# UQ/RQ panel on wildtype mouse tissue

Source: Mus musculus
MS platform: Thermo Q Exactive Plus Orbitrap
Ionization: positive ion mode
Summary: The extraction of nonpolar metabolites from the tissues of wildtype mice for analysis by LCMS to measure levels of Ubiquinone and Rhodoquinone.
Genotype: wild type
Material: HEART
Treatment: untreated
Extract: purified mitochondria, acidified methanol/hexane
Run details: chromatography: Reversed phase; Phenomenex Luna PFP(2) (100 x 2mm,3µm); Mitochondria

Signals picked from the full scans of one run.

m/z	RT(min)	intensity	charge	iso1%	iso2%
744.591	4.62	3.5e4	-	-	-
783.660	4.62	3.3e4	-	-	-
642.216	4.62	3.2e4	1	51	-
713.598	4.62	3.1e4	-	-	-
643.366	4.62	2.9e4	-	-	-
791.690	4.62	2.0e4	-	-	-
611.354	4.62	2.0e4	-	-	-
685.225	4.62	1.9e4	-	-	-
861.499	4.62	1.7e4	-	-	-
720.651	4.63	8.7e4	-	-	-
822.715	4.63	6.4e4	1	63	-
650.617	4.63	6.2e4	1	51	-
688.624	4.63	5.8e4	-	-	-
756.632	4.63	5.6e4	-	-	-
638.574	4.63	5.5e4	1	42	-
897.750	4.63	5.4e4	-	-	-
902.696	4.63	4.9e4	1	60	-
852.720	4.63	4.4e4	-	-	-
978.786	4.63	4.4e4	-	-	-
796.677	4.63	4.2e4	-	-	-
671.590	4.63	3.9e4	-	-	-
888.677	4.63	3.7e4	-	-	-
827.702	4.63	3.7e4	-	-	-
689.615	4.63	3.6e4	-	-	-
726.255	4.63	3.5e4	3	98	-
797.670	4.63	3.3e4	-	-	-
601.535	4.63	3.3e4	-	-	-
626.584	4.63	3.2e4	-	-	-
614.545	4.63	3.2e4	-	-	-
847.612	4.63	3.1e4	-	-	-
667.631	4.63	2.4e4	-	-	-
753.662	4.63	1.8e4	-	-	-
628.602	4.63	1.7e4	-	-	-
636.560	4.64	8.7e4	1	44	-
729.612	4.64	7.2e4	-	-	-
908.751	4.64	6.7e4	1	70	-
955.718	4.64	6.0e4	1	73	-
901.715	4.64	5.4e4	-	-	-
928.740	4.64	5.2e4	-	-	-
924.784	4.64	4.8e4	-	-	-
987.707	4.64	4.5e4	-	-	-
694.627	4.64	4.3e4	-	-	-
953.748	4.64	4.1e4	-	-	-
790.675	4.64	3.8e4	-	-	-
716.546	4.64	3.5e4	-	-	-
692.622	4.64	2.5e4	-	-	-
881.744	4.64	2.1e4	-	-	-
778.692	4.65	8.4e4	1	54	-
642.512	4.65	7.3e4	1	45	-
800.640	4.65	6.5e4	-	-	-
863.620	4.65	5.7e4	-	-	-
615.494	4.65	5.2e4	-	-	-
896.763	4.65	5.1e4	-	-	-
926.779	4.65	5.1e4	-	-	-
937.752	4.65	4.9e4	-	-	-
742.615	4.65	4.7e4	-	-	-
721.645	4.65	4.6e4	-	-	-
746.649	4.65	4.1e4	-	-	-
768.642	4.65	3.8e4	-	-	-
629.567	4.65	3.7e4	-	-	-
841.681	4.65	3.1e4	-	-	-
805.588	4.65	2.5e4	-	-	-
632.632	4.65	2.2e4	-	-	-
924.269	4.66	9.0e4	1	86	77
861.627	4.66	8.8e4	-	-	-
934.748	4.66	8.2e4	-	-	-
913.706	4.66	5.5e4	-	-	-
791.549	4.66	5.4e4	-	-	-
818.605	4.66	4.3e4	-	-	-
965.723	4.66	3.9e4	-	-	-
820.700	4.66	2.9e4	-	-	-
804.698	4.66	2.5e4	-	-	-
634.453	4.67	7.2e4	-	-	-
796.541	4.67	7.2e4	-	-	-
766.533	4.67	6.5e4	-	-	-
707.510	4.67	5.1e4	-	-	-
748.546	4.67	4.2e4	-	-	-
677.609	4.67	3.6e4	-	-	-
645.587	4.67	3.0e4	-	-	-
776.566	4.69	7.1e4	-	-	-
872.717	4.69	7.0e4	-	-	-
600.468	4.69	5.1e4	-	-	-
749.538	4.69	3.9e4	-	-	-
777.574	4.69	6.8e4	-	-	-
810.357	4.69	6.6e4	-	-	-
811.348	4.70	7.8e4	-	-	-
819.601	4.70	6.5e4	-	-	-
752.946	4.70	6.1e4	-	-	-
682.360	4.70	3.4e4	-	-	-
853.712	4.71	6.9e4	-	-	-
681.171	4.71	6.8e4	2	115	-
606.383	4.71	5.8e4	-	-	-
670.411	4.71	5.3e4	-	-	-
753.955	4.72	9.0e4	-	-	-
681.287	4.72	8.5e4	-	-	-
664.824	4.72	7.9e4	-	-	-
708.767	4.72	7.6e4	-	-	-
765.382	4.72	5.5e4	-	-	-
852.378	4.72	5.5e4	-	-	-
666.344	4.72	4.8e4	-	-	-
711.201	4.72	4.5e4	-	-	-
669.417	4.72	4.0e4	-	-	-
734.649	4.73	7.9e4	-	-	-
610.595	4.73	6.6e4	-	-	-
850.384	4.73	6.1e4	-	-	-
841.519	4.74	4.9e4	-	-	-
861.630	4.75	8.8e4	-	-	-
852.702	4.75	7.6e4	-	-	-
827.686	4.75	7.5e4	-	-	-
776.553	4.75	6.1e4	-	-	-
766.530	4.76	8.0e4	-	-	-
921.721	4.76	7.9e4	-	-	-
753.523	4.76	7.5e4	-	-	-
815.647	4.76	7.4e4	-	-	-
600.558	4.76	7.1e4	-	-	-
614.481	4.76	5.6e4	1	40	-
899.703	4.76	4.6e4	-	-	-
642.503	4.76	4.0e4	-	-	-
735.532	4.76	2.9e4	-	-	-
818.472	4.76	2.5e4	-	-	-
611.460	4.76	1.9e4	-	-	-
934.736	4.77	8.6e4	-	-	-
658.602	4.77	7.7e4	-	-	-
926.745	4.77	6.9e4	-	-	-
613.471	4.77	6.8e4	-	-	-
956.758	4.77	6.5e4	-	-	-
849.587	4.77	5.3e4	-	-	-
949.713	4.77	4.9e4	-	-	-
991.732	4.77	4.2e4	1	81	50
990.724	4.77	3.7e4	-	-	-
804.585	4.77	3.0e4	-	-	-
760.206	4.77	3.0e4	-	-	-
757.641	4.78	9.0e4	1	38	-
603.526	4.78	8.3e4	1	46	-
894.726	4.78	6.9e4	-	-	-
945.734	4.78	6.4e4	-	-	-
948.745	4.78	5.5e4	-	-	-
903.731	4.78	5.0e4	-	-	-
868.724	4.78	4.9e4	-	-	-
791.538	4.78	4.9e4	-	-	-
872.691	4.78	4.6e4	-	-	-
972.745	4.78	4.3e4	-	-	-
716.638	4.78	4.1e4	-	-	-
810.561	4.78	4.1e4	-	-	-
863.619	4.78	3.9e4	1	68	-
689.520	4.78	3.6e4	-	-	-
702.534	4.78	3.4e4	-	-	-
817.617	4.78	3.2e4	-	-	-
980.788	4.78	2.9e4	-	-	-
682.175	4.78	2.0e4	-	-	-
655.567	4.78	1.7e4	-	-	-
944.748	4.79	8.4e4	-	-	-
957.728	4.79	7.5e4	1	89	-
643.519	4.79	6.9e4	-	-	-
952.773	4.79	6.8e4	-	-	-
754.627	4.79	6.7e4	-	-	-
895.739	4.79	6.7e4	1	84	-
947.710	4.79	6.3e4	-	-	-
845.644	4.79	6.2e4	-	-	-
917.712	4.79	5.3e4	-	-	-
984.766	4.79	5.2e4	-	-	-
932.761	4.79	5.2e4	-	-	-
966.752	4.79	5.0e4	-	-	-
985.746	4.79	4.9e4	-	-	-
650.615	4.79	4.1e4	-	-	-
876.681	4.79	4.0e4	-	-	-
694.636	4.79	3.9e4	-	-	-
728.593	4.79	3.8e4	-	-	-
989.719	4.79	3.6e4	-	-	-
743.619	4.79	3.6e4	-	-	-
720.653	4.79	2.9e4	-	-	-
659.497	4.79	2.9e4	-	-	-
656.529	4.79	2.5e4	-	-	-
767.655	4.79	2.5e4	-	-	-
693.457	4.79	1.9e4	-	-	-
731.232	4.79	1.9e4	-	-	-
625.477	4.80	8.3e4	1	56	-
846.658	4.80	8.1e4	-	-	-
725.244	4.80	7.9e4	1	46	46
905.777	4.80	7.9e4	-	-	-
840.702	4.80	7.8e4	-	-	-
841.699	4.80	7.6e4	-	-	-
918.740	4.80	7.6e4	-	-	-
946.750	4.80	6.9e4	-	-	-
801.623	4.80	6.9e4	-	-	-
960.755	4.80	6.7e4	1	57	-
950.777	4.80	5.9e4	-	-	-
901.718	4.80	5.8e4	1	92	-
919.709	4.80	5.8e4	-	-	-
692.639	4.80	5.5e4	-	-	-
722.656	4.80	5.3e4	1	56	-
954.765	4.80	5.2e4	-	-	-
983.739	4.80	5.2e4	-	-	-
974.752	4.80	4.9e4	-	-	-
771.647	4.80	4.9e4	-	-	-
866.711	4.80	4.6e4	-	-	-
797.678	4.80	4.6e4	-	-	-
798.671	4.80	4.5e4	-	-	-
822.705	4.80	4.4e4	-	-	-
698.600	4.80	4.4e4	-	-	-
727.613	4.80	4.1e4	-	-	-
750.668	4.80	4.0e4	-	-	-
986.778	4.80	4.0e4	-	-	-
799.669	4.80	4.0e4	-	-	-
742.634	4.80	3.9e4	-	-	-
640.595	4.80	3.7e4	-	-	-
764.691	4.80	3.6e4	-	-	-
772.634	4.80	3.6e4	-	-	-
778.706	4.80	3.5e4	-	-	-
989.733	4.80	3.5e4	-	-	-
682.614	4.80	3.5e4	-	-	-
672.520	4.80	3.3e4	-	-	-
660.494	4.80	3.2e4	-	-	-
700.214	4.80	3.1e4	-	-	-
686.552	4.80	2.9e4	-	-	-
629.508	4.80	2.9e4	-	-	-
891.674	4.80	2.8e4	-	-	-
998.759	4.80	2.8e4	-	-	-
757.271	4.80	2.7e4	-	-	-
994.768	4.80	2.7e4	-	-	-
746.546	4.80	2.5e4	-	-	-
851.739	4.80	2.2e4	-	-	-
997.751	4.80	1.9e4	-	-	-
639.583	4.80	1.8e4	-	-	-
632.484	4.80	1.8e4	-	-	-
734.541	4.80	1.7e4	-	-	-
668.606	4.81	8.7e4	1	51	-
666.633	4.81	7.3e4	-	-	-
964.787	4.81	7.3e4	-	-	-
963.825	4.81	7.2e4	-	-	-
621.435	4.81	6.6e4	-	-	-
729.243	4.81	5.9e4	-	-	-
770.655	4.81	5.9e4	-	-	-
846.647	4.81	5.6e4	1	61	-
889.699	4.81	5.0e4	-	-	-
802.641	4.81	3.8e4	-	-	-
667.645	4.81	3.4e4	-	-	-
988.769	4.81	3.2e4	-	-	-
741.644	4.81	3.2e4	-	-	-
981.758	4.81	2.5e4	-	-	-
662.601	4.81	2.0e4	-	-	-
882.774	4.82	8.9e4	-	-	-
811.616	4.82	7.0e4	-	-	-
788.629	4.82	6.3e4	-	-	-
624.606	4.82	6.0e4	-	-	-
812.633	4.82	5.0e4	-	-	-
705.502	4.82	4.8e4	-	-	-
776.565	4.82	3.4e4	-	-	-
635.457	4.82	3.4e4	-	-	-
774.682	4.82	3.2e4	-	-	-
768.663	4.82	2.6e4	-	-	-
608.581	4.82	2.4e4	-	-	-
687.576	4.82	2.3e4	-	-	-
914.740	4.83	8.2e4	-	-	-
700.552	4.83	7.6e4	-	-	-
630.617	4.83	7.4e4	-	-	-
615.578	4.83	7.2e4	-	-	-
616.572	4.83	6.7e4	-	-	-
677.240	4.83	6.2e4	-	-	-
611.616	4.83	6.1e4	-	-	-
781.632	4.83	4.8e4	-	-	-
795.618	4.83	4.5e4	-	-	-
703.543	4.83	4.2e4	-	-	-
987.773	4.83	2.5e4	-	-	-
707.489	4.83	2.5e4	-	-	-
712.625	4.83	2.3e4	-	-	-
647.439	4.83	2.2e4	-	-	-
712.202	4.83	2.2e4	-	-	-
628.499	4.84	8.7e4	-	-	-
642.597	4.84	5.5e4	-	-	-
892.692	4.84	5.0e4	-	-	-
887.713	4.84	4.4e4	-	-	-
740.646	4.84	3.8e4	-	-	-
739.656	4.84	2.7e4	-	-	-
617.588	4.84	2.4e4	-	-	-
726.610	4.84	2.4e4	-	-	-
672.630	4.86	6.1e4	-	-	-
653.506	4.86	5.1e4	1	43	-
867.642	4.86	3.0e4	-	-	-
777.570	4.86	2.8e4	-	-	-
797.537	4.86	1.8e4	-	-	-
630.480	4.86	1.7e4	-	-	-
702.166	4.87	7.4e4	1	40	35
935.734	4.87	7.0e4	-	-	-
842.685	4.87	5.7e4	1	77	-
892.679	4.87	4.6e4	-	-	-
730.652	4.87	4.4e4	-	-	-
660.491	4.87	4.1e4	-	-	-
743.592	4.87	3.2e4	-	-	-
673.615	4.87	3.0e4	-	-	-
757.655	4.87	3.0e4	-	-	-
727.604	4.87	2.9e4	-	-	-
717.554	4.87	2.9e4	-	-	-
626.587	4.87	2.8e4	-	-	-
715.630	4.87	2.6e4	-	-	-
664.593	4.87	1.9e4	-	-	-
649.615	4.87	1.8e4	-	-	-
927.731	4.88	8.3e4	-	-	-
922.775	4.88	7.1e4	1	70	-
735.553	4.88	6.9e4	-	-	-
886.709	4.88	6.9e4	-	-	-
934.745	4.88	5.8e4	-	-	-
954.756	4.88	5.7e4	-	-	-
953.747	4.88	5.6e4	-	-	-
809.679	4.88	4.9e4	-	-	-
836.724	4.88	4.2e4	1	39	-
888.717	4.88	3.9e4	-	-	-
632.648	4.88	3.5e4	-	-	-
728.626	4.88	3.5e4	-	-	-
765.653	4.88	3.1e4	-	-	-
729.633	4.88	3.0e4	-	-	-
791.677	4.88	3.0e4	-	-	-
767.531	4.88	2.7e4	-	-	-
713.451	4.88	2.4e4	-	-	-
813.621	4.89	6.1e4	-	-	-
816.643	4.89	5.0e4	-	-	-
621.450	4.89	4.7e4	-	-	-
679.176	4.89	3.6e4	-	-	-
688.515	4.89	3.5e4	-	-	-
810.705	4.90	6.3e4	-	-	-
839.635	4.90	5.8e4	-	-	-
802.427	4.90	4.7e4	1	67	-
854.725	4.90	4.5e4	-	-	-
933.709	4.90	4.2e4	-	-	-
762.697	4.90	3.9e4	1	68	-
851.622	4.90	3.4e4	-	-	-
804.704	4.90	3.4e4	-	-	-
699.601	4.90	2.9e4	-	-	-
850.723	4.90	2.6e4	-	-	-
805.698	4.90	2.1e4	-	-	-
664.271	4.90	2.0e4	-	-	-
619.430	4.90	1.7e4	-	-	-
825.615	4.91	7.4e4	1	57	-
939.735	4.91	5.1e4	-	-	-
846.681	4.91	4.9e4	-	-	-
960.773	4.91	4.8e4	-	-	-
606.584	4.91	4.6e4	-	-	-
780.691	4.91	3.3e4	-	-	-
712.614	4.91	3.1e4	-	-	-
843.701	4.91	3.0e4	-	-	-
707.657	4.91	2.1e4	-	-	-
902.742	4.92	7.8e4	1	68	-
799.600	4.92	6.4e4	1	58	-
754.656	4.92	5.1e4	-	-	-
677.477	4.92	2.4e4	-	-	-
746.566	4.92	2.0e4	-	-	-
768.639	4.93	4.7e4	-	-	-
759.604	4.93	4.3e4	-	-	-
782.670	4.93	3.4e4	-	-	-
625.597	4.93	2.7e4	-	-	-
876.737	4.94	6.6e4	-	-	-
686.642	4.94	6.2e4	-	-	-
881.686	4.94	5.1e4	1	84	-
953.733	4.94	4.6e4	-	-	-
949.721	4.94	4.5e4	-	-	-
742.638	4.94	3.2e4	-	-	-
650.623	4.94	2.6e4	-	-	-
773.606	4.94	2.4e4	-	-	-
640.585	4.94	2.3e4	-	-	-
920.752	4.95	6.0e4	-	-	-
886.724	4.95	5.6e4	-	-	-
925.705	4.95	4.7e4	-	-	-
894.738	4.95	4.1e4	-	-	-
968.760	4.95	3.9e4	-	-	-
671.600	4.95	3.5e4	-	-	-
661.499	4.95	2.9e4	-	-	-
642.215	4.95	2.8e4	-	-	-
717.547	4.95	2.8e4	-	-	-
854.734	4.95	2.8e4	-	-	-
870.738	4.95	2.6e4	-	-	-
774.257	4.95	2.5e4	3	131	-
758.582	4.95	2.4e4	-	-	-
832.619	4.95	2.3e4	-	-	-
657.596	4.95	2.2e4	-	-	-
683.501	4.95	2.2e4	-	-	-
776.251	4.95	2.1e4	1	45	-
753.644	4.95	2.0e4	-	-	-
750.685	4.95	1.9e4	-	-	-
922.771	4.96	4.5e4	-	-	-
864.272	4.96	4.4e4	1	82	75
959.739	4.96	4.3e4	-	-	-
921.731	4.96	3.7e4	-	-	-
615.487	4.96	3.1e4	-	-	-
747.566	4.96	2.2e4	-	-	-
775.254	4.96	1.7e4	-	-	-
636.632	4.97	8.2e4	-	-	-
613.547	4.97	5.1e4	-	-	-
718.669	4.97	4.5e4	-	-	-
752.654	4.97	3.4e4	-	-	-
777.575	4.97	3.1e4	-	-	-
855.722	4.97	2.8e4	-	-	-
710.658	4.97	2.7e4	1	52	-
680.586	4.98	8.6e4	1	45	-
706.591	4.98	5.5e4	-	-	-
730.247	4.98	4.6e4	-	-	-
726.628	4.98	4.1e4	-	-	-
685.550	4.98	4.0e4	-	-	-
731.251	4.98	3.6e4	-	-	-
798.677	4.98	3.2e4	-	-	-
727.629	4.98	3.1e4	-	-	-
